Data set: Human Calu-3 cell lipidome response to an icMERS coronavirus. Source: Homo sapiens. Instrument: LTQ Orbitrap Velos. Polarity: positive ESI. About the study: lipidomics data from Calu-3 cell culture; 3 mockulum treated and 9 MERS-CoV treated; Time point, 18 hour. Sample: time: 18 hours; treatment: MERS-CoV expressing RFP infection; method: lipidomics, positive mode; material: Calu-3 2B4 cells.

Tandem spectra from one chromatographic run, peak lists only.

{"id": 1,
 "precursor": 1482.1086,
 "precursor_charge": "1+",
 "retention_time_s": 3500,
 "peaks": [[720.7433, 87], [729.7455, 20], [734.6261, 19], [735.7676, 67], [736.8685, 31], [746.5824, 56], [747.6038, 56], [754.6188, 26], [761.7332, 34], [762.7058, 100], [776.7683, 30], [1335.8784, 26], [1423.0604, 27], [1464.2463, 19]]}

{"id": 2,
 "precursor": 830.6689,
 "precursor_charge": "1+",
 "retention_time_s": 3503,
 "peaks": [[184.0456, 53], [445.4951, 8], [470.4484, 11], [605.7195, 18], [631.7031, 35], [645.7265, 31], [689.6933, 34], [771.6810, 100], [772.8228, 26], [773.8098, 13], [787.7947, 15], [798.6279, 13], [812.8417, 47], [813.8196, 11]]}

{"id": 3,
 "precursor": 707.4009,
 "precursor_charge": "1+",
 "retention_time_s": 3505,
 "peaks": [[183.9366, 3], [321.9882, 39], [333.2961, 31], [351.3683, 100], [371.0074, 3], [561.6364, 2], [583.6007, 3], [587.6146, 3], [609.6331, 5], [688.2202, 2], [689.0509, 4], [690.2548, 54]]}

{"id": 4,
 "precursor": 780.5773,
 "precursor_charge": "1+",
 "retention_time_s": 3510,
 "peaks": [[387.3007, 25], [388.3194, 43], [389.3301, 28], [392.3127, 77], [393.3276, 100], [394.3225, 50], [418.4416, 5], [419.4221, 10], [600.6328, 37], [618.6249, 16], [639.6424, 6], [721.5505, 33], [761.6716, 13], [762.6594, 41]]}

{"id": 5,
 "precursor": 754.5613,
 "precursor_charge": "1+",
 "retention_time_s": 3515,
 "peaks": [[361.2975, 16], [362.3026, 26], [363.3109, 15], [365.3080, 3], [390.3113, 12], [392.3531, 71], [393.3341, 100], [394.3027, 54], [416.3075, 4], [418.3726, 3], [613.6199, 84], [695.5349, 6], [735.6282, 8], [736.6293, 29]]}

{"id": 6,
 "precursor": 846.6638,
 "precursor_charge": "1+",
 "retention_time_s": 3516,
 "peaks": [[184.1205, 21], [309.3540, 3], [464.4443, 2], [552.5398, 2], [661.7346, 43], [662.6477, 2], [663.7480, 3], [705.7616, 3], [723.5886, 2], [786.8067, 20], [787.6871, 100], [788.7360, 48], [828.8141, 6]]}

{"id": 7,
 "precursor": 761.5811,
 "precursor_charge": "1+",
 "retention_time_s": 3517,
 "peaks": [[183.9628, 100], [184.9132, 10], [294.2306, 30], [295.2645, 8], [296.2533, 2], [636.5638, 6], [637.5817, 3]]}

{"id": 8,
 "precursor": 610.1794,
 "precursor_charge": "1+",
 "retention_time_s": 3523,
 "peaks": [[147.0652, 7], [149.0444, 12], [221.0838, 33], [239.0943, 7], [266.9983, 15], [281.0502, 23], [285.0087, 15], [299.0605, 10], [326.9646, 4], [344.9754, 3], [355.0686, 100], [400.9831, 16], [415.0354, 10], [418.9935, 3]]}

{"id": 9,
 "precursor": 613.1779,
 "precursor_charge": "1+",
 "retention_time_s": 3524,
 "peaks": [[149.0444, 21], [221.0837, 40], [222.0842, 24], [223.0801, 23], [281.0500, 18], [282.0508, 19], [283.0475, 17], [287.0058, 15], [355.0687, 47], [356.0695, 80], [357.0665, 100], [358.0670, 89], [402.9810, 18], [403.9817, 20]]}

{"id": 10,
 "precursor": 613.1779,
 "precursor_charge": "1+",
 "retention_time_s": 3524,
 "peaks": [[221.0767, 4], [281.0497, 4], [282.0512, 4], [283.0724, 5], [355.1467, 44], [356.1388, 68], [357.1062, 100], [358.0576, 67], [372.1286, 3], [373.1227, 5], [374.1326, 4], [579.1722, 3], [580.1677, 7], [596.1730, 4]]}

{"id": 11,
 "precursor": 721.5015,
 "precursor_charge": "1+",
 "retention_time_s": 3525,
 "peaks": [[183.9951, 100], [184.9928, 21], [186.0658, 3], [575.6183, 3], [580.6075, 12], [581.6116, 8], [597.6605, 4], [598.6454, 3], [663.4329, 11], [703.7380, 3], [704.7694, 3], [705.5562, 3]]}

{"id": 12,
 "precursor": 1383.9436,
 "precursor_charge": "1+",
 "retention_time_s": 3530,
 "peaks": [[551.3833, 43], [641.6506, 62], [737.8387, 51], [740.3716, 49], [789.6851, 55], [811.0199, 64], [811.9668, 100], [812.7744, 46], [936.8773, 58], [1182.9406, 36], [1247.0575, 36], [1253.3113, 68], [1352.3009, 92], [1367.0114, 81]]}

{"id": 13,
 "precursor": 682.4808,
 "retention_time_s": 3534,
 "peaks": [[283.3453, 8], [311.3721, 21], [373.4069, 5], [391.2742, 7], [473.4057, 5], [538.8558, 8], [562.7451, 7], [584.6774, 12], [622.7206, 7], [629.6972, 5], [636.3080, 9], [664.7026, 54], [665.5865, 100], [673.6207, 5]]}

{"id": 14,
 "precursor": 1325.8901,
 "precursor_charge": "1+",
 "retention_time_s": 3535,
 "peaks": [[383.1699, 3], [439.2139, 7], [495.2995, 27], [551.3508, 23], [607.4288, 32], [663.4900, 100]]}

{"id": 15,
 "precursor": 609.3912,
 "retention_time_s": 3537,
 "peaks": [[355.0677, 3], [440.2037, 10], [441.2082, 10], [495.2729, 3], [496.2674, 51], [497.2704, 100], [552.3296, 14], [553.3333, 60], [609.3947, 9]]}

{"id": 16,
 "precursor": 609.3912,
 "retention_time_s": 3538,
 "peaks": [[221.0420, 5], [267.0638, 2], [281.0493, 5], [355.0801, 100], [371.1244, 5], [496.3038, 3], [497.3269, 6], [552.4303, 17], [553.3770, 55], [553.9836, 3], [577.1698, 4]]}

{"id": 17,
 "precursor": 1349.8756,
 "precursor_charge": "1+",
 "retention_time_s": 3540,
 "peaks": [[270.2536, 3], [358.4258, 3], [384.2348, 3], [394.0108, 3], [414.0251, 3], [451.4359, 3], [526.0559, 3], [542.0800, 4], [685.4308, 66], [686.4354, 100], [687.4387, 63], [807.0405, 3], [821.9300, 3], [1065.0219, 3]]}

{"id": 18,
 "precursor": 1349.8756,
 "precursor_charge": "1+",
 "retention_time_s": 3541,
 "peaks": [[685.5113, 55], [686.4868, 100], [687.4533, 51]]}

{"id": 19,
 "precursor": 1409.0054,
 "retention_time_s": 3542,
 "peaks": [[555.5148, 31], [605.7498, 54], [699.5409, 30], [746.7933, 39], [753.9867, 33], [771.6039, 35], [906.7219, 37], [1151.8834, 34], [1238.7471, 32], [1348.3392, 100], [1353.1876, 39], [1365.4589, 34], [1391.3784, 48], [1392.7418, 60]]}

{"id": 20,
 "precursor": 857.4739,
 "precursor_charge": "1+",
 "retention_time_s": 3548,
 "peaks": [[116.9675, 38], [184.0727, 40], [185.0760, 3], [195.0355, 100], [770.4741, 3]]}

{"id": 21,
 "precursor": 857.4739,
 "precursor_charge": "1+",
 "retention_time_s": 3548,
 "peaks": [[184.0825, 6], [194.9465, 100], [769.6208, 3], [770.5212, 7], [772.6896, 2], [797.6163, 6], [798.7153, 5], [839.8954, 4]]}

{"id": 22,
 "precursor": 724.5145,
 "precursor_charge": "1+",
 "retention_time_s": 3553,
 "peaks": [[164.0276, 4], [361.2925, 31], [364.2856, 100], [386.3537, 10], [577.6407, 8], [578.6984, 6], [583.6147, 7], [599.6337, 17], [600.6476, 35], [665.6108, 6], [667.4293, 9], [681.5721, 100], [706.6486, 15], [707.6647, 5]]}

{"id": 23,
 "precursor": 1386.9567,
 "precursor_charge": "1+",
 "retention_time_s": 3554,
 "peaks": [[724.2388, 46], [747.6737, 37], [788.6196, 37], [810.8248, 100], [818.6805, 31], [928.5272, 45], [946.9583, 33], [1002.8571, 30], [1070.3331, 31], [1234.0370, 30], [1326.2902, 30], [1343.0858, 38], [1347.2094, 43], [1368.9760, 95]]}

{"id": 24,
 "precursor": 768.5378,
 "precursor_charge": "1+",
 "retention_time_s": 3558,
 "peaks": [[120.9657, 53], [146.9814, 37], [164.0079, 95], [184.0728, 52], [250.2521, 8], [265.2519, 5], [441.2367, 11], [563.5377, 30], [585.5208, 15], [605.5487, 100], [627.5301, 95], [628.5346, 5], [709.5115, 53], [725.5067, 17]]}

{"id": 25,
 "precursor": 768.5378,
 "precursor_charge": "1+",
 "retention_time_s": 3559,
 "peaks": [[163.9266, 3], [184.0056, 3], [406.3420, 3], [407.3455, 4], [408.3690, 2], [563.6367, 2], [588.6107, 5], [605.6480, 2], [613.6351, 4], [627.6250, 46], [645.6536, 4], [708.6838, 8], [709.5714, 100], [725.5551, 70]]}

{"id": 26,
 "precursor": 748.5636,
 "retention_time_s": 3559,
 "peaks": [[183.9586, 43], [184.9651, 10], [185.9682, 3], [364.2721, 4], [605.5951, 9], [606.6380, 14], [607.6191, 100]]}

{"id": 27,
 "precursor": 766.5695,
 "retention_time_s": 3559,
 "peaks": [[119.0850, 6], [146.9813, 20], [184.0727, 64], [203.1787, 11], [308.3301, 7], [361.2726, 100], [375.2880, 9], [389.3034, 32], [406.3066, 33], [561.5217, 9], [583.5031, 7], [668.4717, 16], [707.4962, 59], [766.5794, 54]]}

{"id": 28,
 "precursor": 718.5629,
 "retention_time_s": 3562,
 "peaks": [[183.9966, 77], [326.2816, 9], [339.3138, 15], [340.3032, 25], [341.3057, 15], [365.2816, 9], [378.3075, 70], [379.3004, 100], [380.2973, 63], [392.3302, 22], [393.3326, 35], [394.3034, 22], [577.5864, 62], [700.6451, 39]]}

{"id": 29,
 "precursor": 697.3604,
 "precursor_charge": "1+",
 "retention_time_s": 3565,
 "peaks": [[209.2042, 2], [305.2852, 21], [323.3095, 100], [340.0161, 28], [678.3985, 3], [680.2745, 59]]}

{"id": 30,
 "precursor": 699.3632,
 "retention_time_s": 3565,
 "peaks": [[280.3216, 4], [294.2668, 3], [305.3112, 12], [306.3441, 8], [307.3634, 8], [323.3197, 78], [324.3385, 41], [325.3261, 43], [340.0500, 18], [341.0534, 11], [342.0102, 22], [679.2686, 2], [680.7468, 12], [682.1755, 100]]}

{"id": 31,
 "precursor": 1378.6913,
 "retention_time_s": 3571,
 "peaks": [[391.4113, 39], [406.2151, 60], [407.1488, 100], [550.3370, 57], [678.5344, 35], [721.5782, 33], [729.4652, 42], [765.8358, 31], [814.8070, 61], [1067.9932, 32], [1177.0519, 31], [1220.1479, 32], [1338.3126, 79], [1361.3942, 89]]}

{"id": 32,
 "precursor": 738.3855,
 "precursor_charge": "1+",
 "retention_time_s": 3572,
 "peaks": [[164.0273, 3], [294.3118, 5], [295.2980, 5], [378.3568, 4], [400.3366, 7], [414.3809, 3], [575.6847, 3], [597.5728, 4], [615.6603, 3], [679.5570, 2], [695.5427, 100], [720.6433, 3]]}

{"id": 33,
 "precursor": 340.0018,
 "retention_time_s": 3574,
 "peaks": [[91.0080, 1], [104.0159, 3], [105.0237, 2], [121.0187, 2], [124.0222, 2], [130.9909, 26], [168.9876, 2], [196.9824, 7], [216.9884, 2], [218.9841, 7], [230.0199, 2], [263.0100, 2], [276.0419, 33], [340.0033, 100]]}

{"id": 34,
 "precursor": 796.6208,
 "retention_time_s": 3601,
 "peaks": [[184.0211, 61], [528.4404, 2], [613.7263, 2], [615.7147, 3], [616.7144, 2], [654.8068, 6], [655.6909, 100], [735.5904, 3], [736.6893, 38], [737.6572, 37], [752.7042, 5], [753.6786, 3], [778.7830, 3]]}

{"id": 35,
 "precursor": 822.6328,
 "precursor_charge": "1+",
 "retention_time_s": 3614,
 "peaks": [[184.0275, 100], [554.4612, 6], [639.7064, 4], [681.6782, 76], [724.7194, 3], [762.7328, 9], [763.6806, 47], [779.6842, 2], [804.7868, 2]]}

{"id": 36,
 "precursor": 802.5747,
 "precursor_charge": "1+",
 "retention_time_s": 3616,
 "peaks": [[120.9657, 18], [124.9995, 3], [145.9975, 4], [164.0080, 26], [184.0727, 100], [185.0764, 3], [307.2988, 10], [445.2676, 3], [491.2521, 13], [639.5691, 4], [661.5508, 16], [662.5543, 6], [759.5274, 19], [760.5314, 7]]}

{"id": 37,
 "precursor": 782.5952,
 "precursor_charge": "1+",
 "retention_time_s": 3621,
 "peaks": [[389.3779, 22], [390.3604, 40], [391.3913, 26], [392.3630, 76], [393.3178, 100], [394.2890, 45], [599.5452, 6], [602.6475, 37], [620.6473, 16], [641.6809, 12], [723.5252, 55], [739.5408, 4], [763.6727, 8], [764.6411, 24]]}

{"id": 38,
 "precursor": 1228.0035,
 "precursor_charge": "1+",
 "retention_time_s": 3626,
 "peaks": [[468.5379, 10], [664.5494, 10], [748.6078, 12], [760.7234, 100], [810.8771, 21], [817.6652, 24], [855.9146, 9], [867.0336, 16], [1013.7072, 13], [1078.9750, 11], [1166.0037, 13], [1167.8951, 25], [1210.1105, 57], [1211.0802, 18]]}

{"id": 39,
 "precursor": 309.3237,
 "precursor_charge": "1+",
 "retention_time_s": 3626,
 "peaks": [[309.2213, 1], [309.2394, 1], [309.2544, 1], [309.3254, 100]]}

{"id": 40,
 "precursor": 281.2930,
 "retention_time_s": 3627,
 "peaks": [[137.1133, 11], [166.1333, 6], [179.1827, 5], [195.1406, 8], [199.2101, 8], [205.1365, 7], [221.2130, 14], [239.1247, 8], [245.2910, 13], [246.2670, 62], [247.1931, 35], [263.2919, 68], [264.2399, 100], [265.2613, 39]]}

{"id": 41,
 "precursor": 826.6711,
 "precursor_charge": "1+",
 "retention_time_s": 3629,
 "peaks": [[120.9656, 17], [146.9814, 4], [164.0078, 20], [184.0726, 100], [185.0763, 16], [186.0771, 5], [222.0128, 12], [335.3296, 10], [487.2195, 14], [605.5484, 6], [627.5278, 4], [685.5500, 36], [703.5615, 5], [783.5251, 32]]}

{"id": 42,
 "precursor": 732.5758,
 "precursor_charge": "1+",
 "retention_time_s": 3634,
 "peaks": [[95.0850, 5], [184.0728, 80], [294.3145, 6], [295.3179, 8], [339.2886, 61], [340.2918, 100], [341.2943, 58], [365.2631, 5], [367.3195, 19], [368.3228, 34], [369.3257, 25], [392.2913, 10], [393.2944, 16], [394.2972, 10]]}

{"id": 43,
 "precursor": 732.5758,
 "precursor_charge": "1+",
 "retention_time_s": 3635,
 "peaks": [[183.9811, 5], [339.2973, 15], [340.3021, 25], [341.2981, 14], [364.2753, 22], [365.2742, 30], [366.2542, 16], [367.3159, 6], [368.3170, 11], [369.3200, 7], [392.3395, 65], [393.3071, 100], [394.2592, 60], [714.6075, 37]]}

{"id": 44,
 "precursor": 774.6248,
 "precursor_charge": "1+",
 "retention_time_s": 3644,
 "peaks": [[124.9995, 4], [167.9795, 2], [184.0727, 100], [185.0763, 13], [186.0770, 3]]}

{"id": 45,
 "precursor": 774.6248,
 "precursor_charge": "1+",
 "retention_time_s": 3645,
 "peaks": [[184.0514, 100], [185.0123, 15], [185.9991, 3], [504.4383, 3], [505.4517, 4], [731.6288, 3]]}

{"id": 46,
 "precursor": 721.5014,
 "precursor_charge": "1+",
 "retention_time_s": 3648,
 "peaks": [[183.9722, 100], [185.0007, 16], [371.1681, 5], [537.6445, 4], [580.5684, 4], [606.7809, 2], [623.5408, 2], [660.4014, 2], [661.5679, 7], [663.7040, 5], [665.4919, 3], [702.7493, 7], [703.7247, 17], [704.8374, 5]]}

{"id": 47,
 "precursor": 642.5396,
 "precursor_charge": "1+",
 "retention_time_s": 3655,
 "peaks": [[240.1931, 25], [311.3118, 10], [385.2782, 89], [530.4904, 7], [533.4018, 9], [582.1614, 12], [583.3428, 7], [584.4503, 14], [585.5789, 7], [586.5981, 9], [606.5892, 13], [614.6819, 13], [624.6133, 98], [625.5640, 100]]}

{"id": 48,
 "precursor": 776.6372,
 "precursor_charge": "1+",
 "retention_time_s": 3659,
 "peaks": [[124.9995, 3], [146.9816, 2], [184.0728, 100], [185.0764, 21], [186.0772, 7], [652.5983, 13]]}

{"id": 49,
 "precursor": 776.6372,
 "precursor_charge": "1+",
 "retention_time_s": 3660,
 "peaks": [[184.0181, 90], [185.0054, 19], [185.9949, 4], [652.7173, 100], [733.6076, 4]]}

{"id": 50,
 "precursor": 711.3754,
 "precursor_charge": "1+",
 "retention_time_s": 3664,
 "peaks": [[319.3167, 26], [337.3202, 100], [339.9948, 29], [441.3641, 3], [442.3814, 4], [565.6003, 39], [587.6354, 17], [590.6706, 5], [591.6496, 14], [612.6815, 7], [613.7234, 7], [693.0635, 4], [693.7820, 15], [694.3947, 43]]}

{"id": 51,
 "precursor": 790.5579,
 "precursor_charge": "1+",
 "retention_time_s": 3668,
 "peaks": [[183.9857, 88], [184.9790, 21], [185.9984, 5], [605.5853, 100], [649.5489, 3], [692.5326, 3], [730.6828, 2], [731.5200, 5], [747.5621, 18], [771.7006, 4], [772.7215, 7]]}

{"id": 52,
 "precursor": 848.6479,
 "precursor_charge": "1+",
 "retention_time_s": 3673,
 "peaks": [[124.9995, 3], [184.0727, 99], [848.6545, 100]]}

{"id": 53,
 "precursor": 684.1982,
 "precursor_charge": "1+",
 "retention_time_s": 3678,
 "peaks": [[147.0652, 11], [149.0444, 19], [207.0316, 12], [221.0837, 41], [225.0421, 18], [266.9982, 10], [281.0501, 18], [285.0086, 12], [299.0604, 8], [341.0166, 100], [355.0685, 57], [359.0272, 46], [400.9830, 15], [429.0872, 35]]}

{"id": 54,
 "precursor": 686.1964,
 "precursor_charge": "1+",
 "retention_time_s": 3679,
 "peaks": [[149.0443, 39], [221.0836, 59], [225.0422, 29], [341.0164, 94], [342.0169, 56], [343.0143, 100], [355.0684, 55], [356.0692, 32], [357.0663, 60], [359.0269, 46], [360.0275, 27], [361.0247, 44], [429.0869, 23], [431.0850, 45]]}

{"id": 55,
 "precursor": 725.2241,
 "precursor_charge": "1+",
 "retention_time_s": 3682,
 "peaks": [[361.3804, 28], [362.3414, 31], [364.2778, 100], [365.2647, 59], [386.3363, 15], [600.6914, 25], [627.6752, 45], [666.7262, 62], [667.5833, 23], [669.4099, 19], [681.5385, 89], [682.5685, 32], [706.7336, 29], [707.7246, 47]]}

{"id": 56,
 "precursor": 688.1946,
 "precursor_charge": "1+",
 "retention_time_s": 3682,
 "peaks": [[149.0443, 29], [221.0835, 35], [223.0797, 34], [341.0163, 37], [342.0169, 36], [343.0141, 100], [344.0145, 42], [345.0118, 39], [356.0690, 23], [357.0663, 59], [358.0662, 25], [361.0249, 51], [431.0845, 31], [433.0826, 24]]}

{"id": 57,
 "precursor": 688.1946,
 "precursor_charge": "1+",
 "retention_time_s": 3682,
 "peaks": [[342.0869, 7], [343.0331, 16], [344.0190, 7], [345.1426, 8], [355.1650, 7], [356.1090, 7], [357.0753, 24], [358.0926, 9], [359.0884, 10], [429.1567, 13], [430.1650, 29], [431.1286, 100], [432.1354, 57], [433.1237, 92]]}

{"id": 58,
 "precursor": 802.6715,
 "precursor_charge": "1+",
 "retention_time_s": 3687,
 "peaks": [[120.9655, 5], [124.9993, 3], [164.0077, 8], [184.0725, 100], [185.0762, 11], [186.0769, 3], [335.3294, 3], [463.2202, 5], [622.6110, 9], [661.5495, 10], [759.5266, 10]]}

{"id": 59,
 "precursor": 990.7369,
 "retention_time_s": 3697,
 "peaks": [[648.6965, 38], [796.7785, 32], [810.6918, 35], [828.6943, 20], [866.8672, 19], [908.5200, 22], [913.7913, 20], [930.7674, 45], [931.7498, 18], [932.8057, 26], [934.6918, 30], [972.8354, 100], [973.7617, 25], [982.1031, 17]]}

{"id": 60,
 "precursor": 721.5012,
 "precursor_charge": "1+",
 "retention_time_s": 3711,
 "peaks": [[183.9341, 100], [185.0487, 11], [241.1802, 5], [367.3938, 12], [537.5811, 5], [580.6466, 19], [660.8762, 4], [661.6925, 10], [663.5862, 12], [685.6834, 5], [686.7647, 4], [702.7390, 11], [703.6885, 31], [704.6033, 9]]}

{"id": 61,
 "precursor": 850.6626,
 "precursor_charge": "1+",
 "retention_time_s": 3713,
 "peaks": [[183.9889, 100], [564.5732, 2], [651.6043, 3], [667.6391, 3], [708.7532, 2], [709.6808, 25], [768.6906, 2], [790.6909, 7], [791.6663, 14], [832.7672, 3]]}

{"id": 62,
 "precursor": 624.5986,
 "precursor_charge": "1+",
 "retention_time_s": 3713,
 "peaks": [[147.0651, 23], [149.0443, 32], [207.0316, 35], [221.0837, 100], [222.0840, 45], [225.0421, 48], [226.0423, 19], [239.0941, 20], [281.0498, 28], [282.0504, 20], [295.1022, 21], [296.1022, 19], [296.3299, 14], [606.6521, 34]]}

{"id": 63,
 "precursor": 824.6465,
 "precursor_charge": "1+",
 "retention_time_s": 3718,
 "peaks": [[184.0213, 100], [538.5184, 2], [641.7383, 2], [683.7297, 17], [764.7559, 10], [765.7039, 28], [780.7142, 2], [781.6510, 7]]}

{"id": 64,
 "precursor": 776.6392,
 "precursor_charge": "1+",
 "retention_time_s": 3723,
 "peaks": [[183.9886, 100], [184.9825, 24], [185.9887, 7], [635.6802, 3], [652.6960, 31], [733.6143, 3]]}

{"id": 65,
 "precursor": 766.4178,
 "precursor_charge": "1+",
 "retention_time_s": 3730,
 "peaks": [[120.9655, 15], [146.9813, 17], [164.0078, 20], [184.0726, 100], [279.2673, 5], [294.3137, 5], [295.3176, 5], [321.3138, 5], [323.3486, 4], [603.5724, 5], [625.5567, 5], [668.4714, 9], [707.4960, 11], [723.5265, 14]]}

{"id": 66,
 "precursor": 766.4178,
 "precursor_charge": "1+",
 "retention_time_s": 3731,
 "peaks": [[183.9675, 16], [406.3289, 3], [428.2792, 6], [603.5973, 3], [625.6487, 12], [641.6970, 5], [643.6850, 3], [668.5172, 12], [706.5433, 4], [707.5671, 70], [708.7968, 3], [723.5702, 100], [748.7024, 7], [749.6647, 5]]}

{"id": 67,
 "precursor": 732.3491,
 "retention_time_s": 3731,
 "peaks": [[105.0081, 2], [184.0725, 58], [339.8189, 2], [379.1062, 2], [431.7443, 2], [437.2047, 2], [466.2109, 2], [469.2230, 1], [506.6948, 2], [576.7374, 2], [576.8187, 2], [625.5201, 2], [656.2755, 2], [732.3513, 100]]}

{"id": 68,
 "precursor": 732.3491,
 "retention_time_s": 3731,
 "peaks": [[184.0067, 100], [340.3629, 2], [392.3138, 5], [393.3322, 8], [394.2319, 2], [591.7012, 8], [634.6630, 4], [644.8898, 2], [658.5392, 2], [671.7759, 2], [674.9412, 3], [676.1815, 33], [713.7569, 7], [714.6838, 13]]}

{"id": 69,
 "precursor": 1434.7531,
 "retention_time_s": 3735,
 "peaks": [[785.7128, 47], [796.7233, 43], [797.6581, 68], [807.7255, 59], [823.5741, 61], [907.6986, 53], [988.9019, 55], [1041.8782, 55], [1094.1127, 70], [1130.1757, 100], [1277.2251, 51], [1281.1305, 86], [1344.5364, 38], [1374.7566, 43]]}

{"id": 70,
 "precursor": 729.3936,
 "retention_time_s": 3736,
 "peaks": [[341.9942, 24], [343.1281, 8], [353.4068, 100], [390.4113, 8], [391.4601, 9], [404.4626, 6], [561.7606, 6], [669.6675, 9], [671.1182, 4], [671.8819, 7], [711.0838, 25], [712.1456, 85], [713.0019, 4], [715.1213, 7]]}

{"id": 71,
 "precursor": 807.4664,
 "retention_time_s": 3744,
 "peaks": [[387.3342, 31], [388.3511, 24], [420.4039, 100], [421.3843, 75], [446.3836, 20], [447.4142, 18], [448.4536, 35], [449.4363, 28], [626.7267, 28], [627.7899, 17], [747.5902, 16], [763.6767, 46], [788.7501, 16], [789.7237, 36]]}

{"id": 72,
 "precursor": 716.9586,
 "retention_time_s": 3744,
 "peaks": [[133.0851, 2], [184.0726, 100], [325.2709, 4], [339.2885, 15], [356.9741, 2], [378.2791, 2], [575.4993, 2], [698.6968, 2]]}

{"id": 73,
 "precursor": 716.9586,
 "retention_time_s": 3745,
 "peaks": [[184.0030, 41], [339.3024, 12], [378.2994, 44], [392.4050, 13], [575.7155, 18], [609.4249, 13], [656.6843, 20], [657.6634, 28], [658.6222, 12], [659.7519, 17], [670.7013, 12], [698.6865, 100], [699.7091, 82], [700.6846, 14]]}

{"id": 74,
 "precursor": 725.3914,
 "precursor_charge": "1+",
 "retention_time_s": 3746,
 "peaks": [[333.3857, 25], [340.0342, 26], [351.3605, 100], [706.9120, 4], [708.3130, 38]]}

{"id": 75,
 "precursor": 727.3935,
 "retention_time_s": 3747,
 "peaks": [[333.3223, 23], [334.3759, 26], [335.4153, 26], [340.1109, 12], [341.1208, 10], [342.0487, 28], [351.3387, 100], [352.4247, 44], [353.4154, 64], [668.6357, 8], [669.7185, 7], [708.8045, 13], [709.8951, 41], [710.5243, 41]]}

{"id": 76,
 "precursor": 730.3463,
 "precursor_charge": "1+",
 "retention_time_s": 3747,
 "peaks": [[183.9831, 6], [339.3531, 29], [340.2785, 24], [364.3437, 13], [365.3562, 11], [392.2604, 100], [393.3321, 86], [404.4136, 5], [405.4368, 8], [463.3527, 5], [633.5692, 10], [671.6605, 17], [712.6622, 27], [713.7093, 72]]}

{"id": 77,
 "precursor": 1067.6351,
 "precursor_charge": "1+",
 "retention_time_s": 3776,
 "peaks": [[130.1587, 2], [787.3246, 12], [843.3908, 65], [899.4524, 90], [955.5145, 100], [1011.5775, 19]]}

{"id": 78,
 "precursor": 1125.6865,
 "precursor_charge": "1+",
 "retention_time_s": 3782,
 "peaks": [[802.8984, 8], [853.8178, 13], [995.4727, 9], [1011.2439, 7], [1040.8906, 13], [1043.7844, 7], [1065.3445, 19], [1065.9702, 10], [1067.6642, 100], [1069.1284, 7], [1089.9086, 7], [1106.9530, 19], [1108.0289, 43], [1108.8231, 11]]}

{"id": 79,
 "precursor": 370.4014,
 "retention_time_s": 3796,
 "peaks": [[194.9502, 4], [288.8931, 1], [295.0599, 2], [310.2187, 1], [311.1852, 1], [328.9970, 11], [338.3800, 19], [339.3546, 2], [352.3770, 41], [353.2669, 9], [370.4003, 100]]}

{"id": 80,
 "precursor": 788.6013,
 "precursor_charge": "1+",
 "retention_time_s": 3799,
 "peaks": [[184.0289, 100], [603.6420, 13], [646.7673, 3], [647.7281, 24], [729.6867, 2], [769.7794, 4], [770.8182, 6]]}

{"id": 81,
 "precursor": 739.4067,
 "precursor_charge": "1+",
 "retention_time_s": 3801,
 "peaks": [[340.0215, 22], [347.3948, 33], [365.3779, 100], [592.7470, 4], [614.8024, 3], [618.6634, 8], [619.6942, 7], [640.6793, 8], [641.7190, 6], [720.8068, 4], [722.2753, 42]]}

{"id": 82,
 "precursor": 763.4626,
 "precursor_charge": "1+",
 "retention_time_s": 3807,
 "peaks": [[184.0159, 16], [283.0217, 4], [322.0344, 20], [389.4098, 43], [407.4061, 100], [507.2405, 4], [508.1359, 5], [578.6055, 4], [621.6729, 10], [622.7181, 7], [643.6548, 4], [665.6714, 7], [745.9070, 11], [746.5223, 17]]}

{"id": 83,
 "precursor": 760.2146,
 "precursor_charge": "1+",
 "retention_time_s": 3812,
 "peaks": [[147.0652, 36], [149.0444, 59], [184.0726, 73], [221.0837, 55], [281.0501, 100], [282.0506, 37], [283.0472, 46], [299.0604, 47], [341.0167, 60], [342.0172, 31], [343.0143, 46], [355.0685, 31], [415.0348, 30], [417.0329, 43]]}

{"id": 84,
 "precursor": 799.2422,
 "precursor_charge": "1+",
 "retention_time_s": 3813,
 "peaks": [[184.0122, 89], [591.6135, 11], [657.7946, 13], [658.7849, 14], [711.9761, 9], [738.7205, 23], [739.6617, 100], [740.6918, 25], [755.7182, 22], [756.7335, 6], [763.7642, 11], [780.8956, 22], [781.8312, 34], [782.7252, 8]]}

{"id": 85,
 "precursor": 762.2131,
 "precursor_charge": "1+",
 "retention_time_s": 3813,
 "peaks": [[184.0429, 29], [281.0642, 66], [282.0575, 51], [283.0567, 100], [284.0719, 31], [285.0842, 24], [431.1680, 57], [432.1656, 32], [433.1457, 38], [504.2001, 22], [505.1898, 92], [506.2073, 58], [507.1864, 97], [620.7192, 35]]}

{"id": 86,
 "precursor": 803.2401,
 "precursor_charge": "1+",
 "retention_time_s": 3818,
 "peaks": [[183.9592, 100], [184.9831, 7], [661.6562, 22], [662.6750, 10], [759.5414, 5], [784.7878, 5], [785.8604, 9]]}

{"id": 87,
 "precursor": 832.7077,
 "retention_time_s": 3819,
 "peaks": [[183.9879, 10], [385.3062, 5], [448.3730, 19], [475.5710, 5], [633.7333, 3], [647.7065, 3], [668.7744, 10], [669.7608, 31], [670.7536, 100], [691.7217, 6], [709.8352, 3], [773.6389, 3], [789.6808, 39], [814.7457, 12]]}

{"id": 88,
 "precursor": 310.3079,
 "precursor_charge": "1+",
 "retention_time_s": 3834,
 "peaks": [[123.0313, 12], [179.1135, 7], [198.1582, 6], [222.2169, 12], [226.1188, 10], [240.2460, 6], [250.1447, 15], [254.2432, 11], [265.2465, 18], [268.2638, 13], [275.2443, 28], [282.2337, 6], [292.1600, 100], [293.2226, 99]]}

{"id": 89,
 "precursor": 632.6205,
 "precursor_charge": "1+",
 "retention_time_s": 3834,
 "peaks": [[95.0849, 4], [109.1007, 3], [121.1007, 3], [252.2678, 14], [253.2712, 12], [264.2679, 99], [265.2710, 100], [266.2742, 20], [282.2781, 26], [283.2816, 25], [284.2842, 5], [613.6090, 10], [614.6143, 6], [632.6273, 7]]}

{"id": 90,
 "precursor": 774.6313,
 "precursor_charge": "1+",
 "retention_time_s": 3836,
 "peaks": [[184.0237, 100], [633.6635, 9], [731.6007, 4], [755.8934, 2], [756.8018, 5]]}

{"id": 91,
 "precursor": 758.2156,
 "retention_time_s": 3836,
 "peaks": [[149.0444, 19], [184.0726, 100], [221.0837, 24], [281.0500, 54], [299.0605, 26], [339.2882, 89], [341.0165, 37], [355.0685, 26], [359.0271, 17], [367.3191, 72], [395.3503, 52], [415.0350, 31], [420.3219, 16], [429.0869, 16]]}
